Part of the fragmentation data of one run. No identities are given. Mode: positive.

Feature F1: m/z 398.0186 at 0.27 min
{"peak_list": [[291.0168, 100.0], [148.0041, 59.0], [273.0060, 43.7], [184.0129, 8.7], [292.0181, 7.4], [398.0220, 6.0], [250.0935, 6.0], [126.0222, 5.9], [136.0620, 5.4], [209.0449, 4.2]]}

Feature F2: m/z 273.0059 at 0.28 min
{"peak_list": [[148.0041, 100.0], [184.0129, 58.3], [273.0075, 25.7], [166.0022, 18.3], [209.0435, 13.5], [191.0338, 13.0], [121.0286, 8.7], [212.9249, 7.1], [84.0811, 6.9], [172.9522, 5.8]]}

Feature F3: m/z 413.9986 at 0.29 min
{"peak_list": [[306.9940, 100.0], [288.9837, 69.1], [163.9787, 30.0], [181.9798, 25.9], [199.9903, 24.8], [214.9630, 5.6], [413.9994, 5.0]]}

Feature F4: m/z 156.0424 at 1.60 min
{"peak_list": [[156.0423, 100.0], [74.0967, 18.0], [150.9689, 15.3], [132.9588, 13.7], [130.0631, 13.2], [113.9637, 12.9], [72.9376, 11.8], [131.9743, 7.1], [90.9479, 5.4], [70.9582, 2.9], [116.9860, 2.0], [111.9845, 2.0], [126.9547, 1.5], [91.8706, 1.4]]}

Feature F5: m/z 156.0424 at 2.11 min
{"peak_list": [[156.0424, 100.0], [113.9639, 30.8], [72.9375, 20.7], [74.0968, 18.2], [150.9692, 17.1], [130.0629, 14.8], [132.9585, 14.6], [131.9744, 13.3], [90.9479, 7.9], [70.9582, 7.4], [111.9842, 2.6], [115.9634, 2.2], [53.9396, 2.1], [78.9547, 2.0]]}

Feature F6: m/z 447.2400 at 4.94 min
{"peak_list": [[447.2363, 100.0], [319.1519, 56.0], [272.9190, 3.5], [397.4909, 3.3], [176.1949, 3.1], [221.9385, 3.0]]}

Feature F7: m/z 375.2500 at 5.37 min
{"peak_list": [[375.2555, 100.0], [71.0859, 47.9], [117.0700, 47.2], [81.0701, 44.1], [99.0802, 43.8], [129.0555, 39.6], [283.2059, 39.4], [302.1864, 38.6], [57.0704, 36.9], [67.0547, 35.8], [129.0701, 32.7], [131.0857, 32.5], [185.1330, 32.3], [93.0704, 30.8]]}

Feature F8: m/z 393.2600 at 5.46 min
{"peak_list": [[393.2632, 100.0], [126.0526, 6.3], [290.2448, 5.7], [81.0703, 4.5], [91.0541, 3.3]]}

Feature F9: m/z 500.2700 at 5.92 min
{"peak_list": [[457.2340, 100.0], [439.2221, 30.1], [195.0032, 17.1], [120.9663, 16.4], [337.2727, 12.4], [500.2729, 11.8], [60.0587, 5.5]]}

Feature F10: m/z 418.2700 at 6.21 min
{"peak_list": [[418.2638, 100.0], [307.8279, 9.3], [106.1424, 8.9], [181.1182, 8.3], [314.9389, 7.5], [257.9203, 7.5]]}

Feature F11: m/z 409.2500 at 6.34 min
{"peak_list": [[169.0264, 100.0], [113.0000, 62.2], [321.1663, 23.2], [263.0672, 20.3], [124.1469, 15.0], [98.1067, 14.8], [169.0982, 14.7], [85.9580, 12.1]]}

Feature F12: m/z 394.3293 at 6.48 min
{"peak_list": [[394.3294, 100.0], [359.8765, 4.9], [281.3102, 4.2], [93.0223, 3.8]]}

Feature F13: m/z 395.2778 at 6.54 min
{"peak_list": [[395.2778, 100.0], [200.9342, 4.7]]}

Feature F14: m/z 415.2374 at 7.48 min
{"peak_list": [[313.2046, 100.0], [331.2158, 43.8], [295.1944, 26.3], [369.2316, 10.4], [415.2371, 8.4], [314.2061, 8.0], [312.3054, 6.4], [69.9559, 4.9], [62.9875, 4.8]]}

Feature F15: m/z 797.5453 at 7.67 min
{"peak_list": [[339.2211, 100.0], [321.2099, 56.8], [395.2470, 35.9], [441.2534, 11.5], [340.2245, 7.1]]}

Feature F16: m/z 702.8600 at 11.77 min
{"peak_list": [[226.9519, 100.0], [158.9644, 65.0], [90.9768, 54.7], [362.9269, 12.2], [294.9389, 4.4]]}

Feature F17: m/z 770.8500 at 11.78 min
{"peak_list": [[226.9519, 100.0], [158.9644, 62.6], [90.9767, 57.1], [362.9270, 14.9], [430.9136, 5.2]]}

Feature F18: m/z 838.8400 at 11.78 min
{"peak_list": [[226.9519, 100.0], [158.9644, 54.1], [90.9768, 41.6], [362.9272, 14.7], [430.9144, 8.5]]}

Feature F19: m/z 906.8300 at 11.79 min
{"peak_list": [[226.9520, 100.0], [158.9644, 57.5], [90.9768, 46.0], [362.9271, 17.5], [430.9146, 11.3]]}

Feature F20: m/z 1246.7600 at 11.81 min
{"peak_list": [[226.9519, 100.0], [158.9644, 36.0], [90.9768, 29.8], [362.9278, 13.8], [430.9144, 5.9]]}

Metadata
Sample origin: Mus musculus
Acquired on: Q Exactive
Sample: method: reverse phase C18, positive ESI, Q Exactive; material: esophagus; extract: methanol-water (1:1)
Dataset: ABX 3D Mouse Plates 1-16
